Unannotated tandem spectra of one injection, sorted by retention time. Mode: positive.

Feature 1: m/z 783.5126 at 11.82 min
major (>20%)	184.0769 715.5394 716.5538 717.5555
minor (<20%)	158.9627 189.0912 211.0937 226.9595 235.0475 239.2494 241.0049 282.9711 323.1882 328.1526 333.2064 342.1288 357.2299 405.0977 425.2165 480.3065 597.4880 598.4916 721.4969 723.4308 781.5743

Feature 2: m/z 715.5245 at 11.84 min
major (>20%)	211.1010 237.1161 333.2120 335.2280 405.3163
minor (<20%)	121.0808 135.0170 139.0444 175.1146 183.0720 184.0833 191.1789 207.1050 226.9553 239.1369 245.0842 295.1541 297.1850 312.3315 323.1527 325.2079 331.0088 334.2307 343.1423 347.1626 351.1901 381.2624 399.1137 465.2428 513.2739 591.2810 603.3454

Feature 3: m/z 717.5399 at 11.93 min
major (>20%)	333.2312 335.2529 715.5919
minor (<20%)	103.0321 124.0587 135.1315 147.1318 167.2086 179.0853 183.0850 184.0936 196.1203 226.9733 231.0477 245.1198 253.0263 307.2242 309.0133 312.0725 313.0927 315.2275 334.2433 351.2210 374.2495 405.3622 406.3416 443.0932 491.3588 513.3167 601.5545 628.5250 647.6248

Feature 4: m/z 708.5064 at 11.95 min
major (>20%)	495.3157 551.3890 552.3901 607.4575 608.4618 663.5244 664.5278
minor (<20%)	267.1495 319.0974 439.2522 496.3231 497.3188 551.2985 609.4546 639.5656 665.5294

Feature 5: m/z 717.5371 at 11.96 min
major (>20%)	333.2392 715.6025
minor (<20%)	123.0512 125.0510 159.0210 162.0445 175.1551 177.0330 184.0902 224.1539 226.9707 232.9357 237.1454 249.1527 273.0025 279.1892 334.2364 335.2617 336.2590 347.2393 359.2372 367.3726 399.1542 405.3643 479.2434 615.5901 661.5905 715.7177 717.5427

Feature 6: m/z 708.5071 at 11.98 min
major (>20%)	495.3264 551.3932 552.3988 607.4624 608.4681 663.5333
minor (<20%)	439.2597 496.3275 553.3964 609.4705 664.5411 665.5421

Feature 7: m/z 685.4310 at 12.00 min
major (>20%)	685.5284

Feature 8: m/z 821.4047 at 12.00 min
major (>20%)	685.5248 686.5314
minor (<20%)	119.0277 123.1354 147.0008 158.1244 181.1084 184.0983 193.1133 200.0326 206.1697 226.9830 227.1617 234.1508 239.0294 315.1628 383.0853 405.2903 417.3734 439.2866 498.3175 621.4888 687.5308 688.5164 723.5837 726.5153 729.5844 751.6072 753.6897 753.7245 757.6467

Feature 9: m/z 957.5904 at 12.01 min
major (>20%)	226.9819 293.1710 295.1913
minor (<20%)	90.9943 158.9895 195.1258 227.9860 237.1370 255.1583 292.2640 293.2141 294.2152 294.9770 296.1641 296.1883 297.1718 297.2023 298.1710 353.2547 685.5255 686.5241 955.8180

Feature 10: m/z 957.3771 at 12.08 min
major (>20%)	226.9911 293.1895 295.2050
minor (<20%)	162.0802 195.1328 291.2454 293.2303 294.1910 294.2289 294.9924 295.1318 296.1640 296.2082 297.1889 297.2171 298.2291 299.2003 363.2443 618.0189 685.5767 686.5920

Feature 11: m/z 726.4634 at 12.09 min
major (>20%)	685.5699 686.5726
minor (<20%)	687.5778

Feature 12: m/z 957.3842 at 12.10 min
major (>20%)	226.9968 293.1932 294.9955 295.2101 296.2135
minor (<20%)	158.9956 237.1575 247.2469 268.2171 284.0398 291.2449 293.1412 293.2377 295.1735 296.0084 297.1902 299.2145 341.2279 351.2035 492.1232 505.4433 552.6082 685.5836 687.6148

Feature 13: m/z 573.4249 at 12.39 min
major (>20%)	205.1593
minor (<20%)	97.1066 155.1220 161.1927 189.1162 206.1599 207.1630

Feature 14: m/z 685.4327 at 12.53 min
major (>20%)	121.1090 137.1133 151.1277 158.0129 162.1014 175.1087 193.1552 195.1305 195.1822 210.1570 225.1928 229.0347 231.1434 237.1926 239.2097 251.2081 259.1813 279.2344 299.2052 301.2792 307.2601 349.2759 351.3040 364.3045 367.1631 368.2627 385.3156 419.3553 425.3719 553.5210 615.7333 616.7667 683.5673 683.7330

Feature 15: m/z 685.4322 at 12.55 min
major (>20%)	91.0115 123.0901 124.0970 137.1037 149.1908 175.1000 197.1481 211.1775 219.1060 223.1739 234.2326 253.2321 262.1725 265.1791 289.2494 303.3030 327.2635 337.2855 341.2689 615.7109

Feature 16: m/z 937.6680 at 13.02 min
major (>20%)	227.0311 806.8491 807.8531
minor (<20%)	135.0560 159.0232 161.0804 216.9987 271.0760 273.1955 295.0403 295.2603 309.2361 311.2538 323.2610 363.0548 381.3141 431.0671 663.5873 670.8377 699.7711 741.8000 799.8464 808.8517 810.8168 866.9550 867.9778 868.9956 869.9971 874.8571 882.0629 921.9922 933.0349 933.9128 934.0261 936.0135 936.0842

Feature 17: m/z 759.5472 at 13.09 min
major (>20%)	184.1087
minor (<20%)	86.1155 109.1277 125.0254 137.0803 141.1169 170.1870 181.1219 184.0784 185.1084 191.0985 203.0655 226.9950 246.0216 265.1512 269.1866 339.1990 343.1698 369.4333 389.2724 391.2799 441.3556 603.5898 691.7488 735.6289 757.6790

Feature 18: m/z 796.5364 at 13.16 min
major (>20%)	164.0087 184.0735 796.5292
minor (<20%)	113.0651 125.0057 131.0903 136.0594 167.9815 185.0789 185.9864 237.1074 307.3023 337.1964 341.3076 395.2377 457.2381 487.2183 504.1776 612.4808 613.4740 614.4742 653.5298 654.5795 657.5083 732.4733 737.4811 755.4974 756.4950 794.5187 794.5740

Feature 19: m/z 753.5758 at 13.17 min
major (>20%)	146.9836 184.0733 361.2710 389.3057 390.3062 570.5276 694.5139 695.5205
minor (<20%)	95.0923 105.0778 131.0718 135.1206 166.0951 175.1463 178.1230 188.1524 203.1787 253.1347 279.2540 285.2176 307.3043 362.2766 363.2802 364.2578 387.2856 392.2838 463.2928 549.4743 571.5231 573.4805 612.5358 613.5692 694.3658 695.4608 696.5099 750.5306

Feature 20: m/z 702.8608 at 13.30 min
major (>20%)	158.9646 226.9511
minor (<20%)	184.0770 294.9386 362.9286

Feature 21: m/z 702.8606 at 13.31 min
major (>20%)	226.9510
minor (<20%)	158.9656 184.0734 200.9542 227.9558 294.9383 362.8617 362.9224 430.9155

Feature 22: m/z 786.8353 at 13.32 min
major (>20%)	184.0751
minor (<20%)	146.9854 200.9524 226.9517 310.9191 378.9145 446.9031

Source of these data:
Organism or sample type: Mus musculus
MS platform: maXis 4G
Study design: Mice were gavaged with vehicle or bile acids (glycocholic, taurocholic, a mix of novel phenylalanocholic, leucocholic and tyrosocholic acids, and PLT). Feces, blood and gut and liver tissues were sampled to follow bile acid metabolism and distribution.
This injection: treatment: taurocholic acid gavage; extract: methanol-water (7:3); material: blood
Study: Bile acids gavage experiment
